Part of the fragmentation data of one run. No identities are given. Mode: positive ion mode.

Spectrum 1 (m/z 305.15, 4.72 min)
124.0759/6 | 136.0760/67 | 152.0710/26 | 164.0710/100 |
170.0816/6 | 182.0815/22 | 287.1366/5 | 305.1469/12

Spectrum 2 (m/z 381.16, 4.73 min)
119.0856/41 | 157.1017/46 | 159.0813/39 | 173.0963/41 |
211.1119/38 | 215.1073/40 | 229.1220/56 | 243.1382/45 |
253.1232/39 | 257.1169/58 | 271.1338/64 | 299.1284/82 |
317.1404/88 | 335.1504/51 | 345.1341/78 | 349.1383/55 |
363.1443/100 | 381.1561/98

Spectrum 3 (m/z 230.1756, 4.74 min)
112.1123/29 | 130.1229/33 | 174.1128/100 | 230.1751/35

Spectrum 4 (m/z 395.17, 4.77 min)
211.1122/57 | 213.1282/51 | 225.1288/52 | 229.1224/49 |
257.1176/59 | 271.1339/72 | 285.1136/57 | 285.1488/57 |
303.1245/51 | 313.1440/78 | 331.1189/66 | 331.1553/95 |
341.1396/56 | 359.1507/95 | 377.1160/79 | 377.1643/100 |
378.1591/59 | 395.1711/100

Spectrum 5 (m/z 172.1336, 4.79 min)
79.0545/6 | 81.0702/24 | 95.0857/100 | 98.0966/11 |
120.0810/5 | 123.0806/41 | 140.1072/13 | 172.1335/21

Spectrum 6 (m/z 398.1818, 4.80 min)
229.1223/19 | 257.1185/20 | 271.1336/31 | 275.1284/17 |
289.1435/24 | 299.1279/43 | 299.1643/22 | 303.1234/20 |
317.1390/58 | 327.1234/24 | 327.1602/18 | 335.1498/48 |
345.1342/68 | 345.1712/25 | 363.1073/17 | 363.1450/100 |
363.1818/21 | 381.1558/70

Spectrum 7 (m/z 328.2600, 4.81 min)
114.0916/100 | 131.1182/7 | 227.1760/14 | 228.1599/4 |
244.2024/8 | 328.2596/21

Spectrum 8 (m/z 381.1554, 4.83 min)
157.1018/43 | 164.0711/77 | 173.0962/49 | 187.1122/42 |
199.1122/46 | 229.1226/55 | 243.1375/42 | 257.1159/49 |
271.1338/73 | 289.1444/43 | 299.1291/65 | 299.1651/43 |
317.1113/64 | 317.1408/88 | 335.1509/47 | 345.1346/79 |
363.1472/100 | 381.1570/78

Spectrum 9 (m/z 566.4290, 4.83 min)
96.0809/10 | 113.1076/5 | 114.0916/37 | 208.1816/2 |
209.1653/30 | 226.1918/10 | 227.1758/4 | 228.1599/14 |
321.2655/3 | 322.2494/22 | 339.2762/5 | 340.2599/2 |
341.2444/5 | 435.3339/19 | 452.3600/2 | 453.3443/6 |
548.4182/43 | 566.4290/100

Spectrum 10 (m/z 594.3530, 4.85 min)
77.0057/18 | 95.0161/59 | 121.0318/9 | 145.0682/23 |
147.0475/100 | 165.0581/10 | 189.0944/11 | 191.0737/30 |
235.1000/9

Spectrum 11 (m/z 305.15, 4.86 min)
124.0760/6 | 136.0760/62 | 152.0710/26 | 164.0710/100 |
171.1172/6 | 182.0816/20 | 199.1119/6 | 213.1281/6 |
227.1179/8 | 242.1416/14 | 245.1276/7 | 259.1357/7 |
273.1256/7 | 273.1554/5 | 277.1552/9 | 287.1365/12 |
287.1669/7 | 305.1460/23

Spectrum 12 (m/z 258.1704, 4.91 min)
95.0494/20 | 114.0917/100 | 121.1015/10 | 127.0756/48 |
132.1021/19 | 139.0755/11 | 159.1168/10 | 163.1126/12 |
165.0911/11 | 183.1021/41 | 195.1023/13 | 205.1235/13 |
223.0985/16 | 223.1335/22 | 226.1078/14 | 240.1586/21 |
241.1084/22 | 241.1443/38

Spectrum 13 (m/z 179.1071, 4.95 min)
91.0544/30 | 93.0701/22 | 105.0702/37 | 107.0858/27 |
109.0651/14 | 119.0858/87 | 121.0651/15 | 123.0808/14 |
133.0651/18 | 133.1014/75 | 136.1124/18 | 137.0603/13 |
137.0965/18 | 151.0757/17 | 151.1120/15 | 161.0600/13 |
161.0964/40 | 179.1063/100

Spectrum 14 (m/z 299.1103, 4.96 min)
107.0857/2 | 127.0368/4 | 133.1015/2 | 195.0632/22 |
213.0738/38 | 221.1166/2 | 235.1326/2 | 239.0005/5 |
253.0165/2 | 263.1281/2 | 281.0110/13 | 299.1103/100

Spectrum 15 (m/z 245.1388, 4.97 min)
79.0546/9 | 81.0702/9 | 83.0859/20 | 93.0702/7 |
97.1014/77 | 107.0858/23 | 109.1015/4 | 111.0807/4 |
125.0964/100 | 135.0807/11 | 143.1070/6 | 153.0913/10 |
171.1021/17 | 189.1126/81 | 227.1283/38 | 245.1390/67

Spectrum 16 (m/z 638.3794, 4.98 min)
77.0057/18 | 89.0600/5 | 95.0161/59 | 121.0319/8 |
145.0682/19 | 147.0475/100 | 165.0582/9 | 189.0945/9 |
191.0738/30 | 235.0998/8

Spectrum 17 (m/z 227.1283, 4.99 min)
79.0545/14 | 81.0703/15 | 93.0701/18 | 95.0857/14 |
97.1014/25 | 99.0443/16 | 107.0858/32 | 109.0651/17 |
109.1015/15 | 121.1013/19 | 123.0808/17 | 125.0964/54 |
135.0808/19 | 149.0965/24 | 167.0705/17 | 189.1125/25 |
209.1176/16 | 227.1281/100

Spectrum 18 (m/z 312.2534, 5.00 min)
138.1281/4 | 168.1387/20 | 186.1493/100 | 276.2326/51 |
294.1351/4 | 294.2430/46 | 312.2536/22

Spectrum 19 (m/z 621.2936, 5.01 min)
161.1287/7 | 231.1498/19 | 245.1290/23 | 246.1371/6 |
257.1297/7 | 259.1447/23 | 275.1389/4 | 286.1325/4 |
290.1636/3 | 303.1347/10 | 304.1416/11 | 317.1151/3 |
318.1594/4 | 408.1929/8 | 426.2035/51 | 500.2416/3 |
603.2763/8 | 621.2939/100

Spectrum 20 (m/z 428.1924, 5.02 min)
269.1181/19 | 283.1335/23 | 287.1286/30 | 301.1438/31 |
311.1283/19 | 315.1230/20 | 329.1387/40 | 333.1337/25 |
347.1126/21 | 347.1494/59 | 351.1451/21 | 357.1340/27 |
365.1229/21 | 365.1614/36 | 375.1444/65 | 375.1827/24 |
393.1559/100 | 411.1686/45

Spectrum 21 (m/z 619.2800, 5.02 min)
108.0809/6 | 136.0759/10 | 138.0914/14 | 241.1341/10 |
253.1332/8 | 255.1138/12 | 266.1416/9 | 267.1494/15 |
269.1286/26 | 284.1519/9 | 285.1599/37 | 299.1037/12 |
305.1496/14 | 313.1182/6 | 317.1140/100 | 573.2728/10 |
601.2676/100 | 619.2811/25

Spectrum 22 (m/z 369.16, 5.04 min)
109.0651/52 | 119.0857/57 | 145.1016/49 | 161.0966/45 |
171.1174/50 | 173.0961/50 | 185.0962/45 | 199.1124/49 |
217.1227/52 | 227.1071/46 | 231.1382/48 | 245.1178/69 |
259.1335/63 | 287.1281/100 | 305.1387/96 | 333.1331/84 |
334.1352/45 | 351.1443/66

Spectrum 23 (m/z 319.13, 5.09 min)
122.0602/6 | 216.1028/5 | 228.0897/4 | 229.0990/6 |
241.0973/5 | 243.1137/11 | 244.1209/13 | 255.1129/8 |
258.1364/10 | 259.1078/8 | 259.1436/6 | 272.1160/34 |
273.1245/20 | 283.1079/10 | 287.1394/100 | 301.1184/46 |
301.1503/7 | 319.1272/22

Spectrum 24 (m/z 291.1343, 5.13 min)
124.0760/11 | 138.0916/9 | 140.0708/7 | 154.0502/12 |
200.1075/5 | 216.1035/3 | 228.1026/26 | 242.1052/6 |
243.1132/10 | 244.1204/5 | 245.1294/15 | 246.1128/13 |
255.1136/6 | 256.0975/3 | 261.1236/4 | 273.1238/21 |
274.1076/14 | 291.1342/100

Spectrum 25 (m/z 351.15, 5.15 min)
157.1017/29 | 171.1171/30 | 199.1118/30 | 227.1071/37 |
241.0972/28 | 241.1232/36 | 259.1336/29 | 269.1186/31 |
269.1522/28 | 287.1285/61 | 287.1647/29 | 305.1392/44 |
315.1238/38 | 315.1598/30 | 319.1279/32 | 333.1349/53 |
333.1723/39 | 351.1449/100

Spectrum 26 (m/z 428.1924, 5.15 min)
245.1189/18 | 283.1332/21 | 287.1284/30 | 301.1439/28 |
305.1384/17 | 311.1281/18 | 315.1223/22 | 319.1543/17 |
329.1388/41 | 333.1338/24 | 347.1496/63 | 357.1335/24 |
365.1605/33 | 375.1446/62 | 375.1824/19 | 393.1162/18 |
393.1558/100 | 411.1678/47

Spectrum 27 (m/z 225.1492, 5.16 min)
85.0287/100 | 95.0857/9 | 99.0443/70 | 107.0858/28 |
109.0650/20 | 121.1014/16 | 123.0807/25 | 123.1171/64 |
125.0964/13 | 137.0964/8 | 149.0966/17 | 151.0757/13 |
165.0915/7 | 165.1279/10 | 167.1071/29 | 183.1384/28 |
207.1385/95 | 225.1489/34

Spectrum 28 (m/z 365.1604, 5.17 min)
123.0806/47 | 145.1012/38 | 152.0709/56 | 199.1119/42 |
213.1277/45 | 241.1220/41 | 255.1368/48 | 259.1326/45 |
273.1203/43 | 283.1338/47 | 301.1161/70 | 301.1447/69 |
319.1550/54 | 329.1389/69 | 333.1462/67 | 347.1508/88 |
347.1865/43 | 365.1591/100

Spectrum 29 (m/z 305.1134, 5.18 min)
122.0603/13 | 136.0760/35 | 138.0916/8 | 150.0553/15 |
152.0710/10 | 287.1032/100 | 287.1374/13

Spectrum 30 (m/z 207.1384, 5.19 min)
85.0287/100 | 105.0701/11 | 119.0857/17 | 123.0808/8 |
123.1170/41 | 133.0650/8 | 133.1013/14 | 147.0806/15 |
147.1173/12 | 149.0965/16 | 151.0759/8 | 161.0601/26 |
161.0964/24 | 161.1327/10 | 189.0911/17 | 189.1277/42 |
192.1623/11 | 207.1390/51

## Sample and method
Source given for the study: environmental samples
Acquired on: Q Exactive
This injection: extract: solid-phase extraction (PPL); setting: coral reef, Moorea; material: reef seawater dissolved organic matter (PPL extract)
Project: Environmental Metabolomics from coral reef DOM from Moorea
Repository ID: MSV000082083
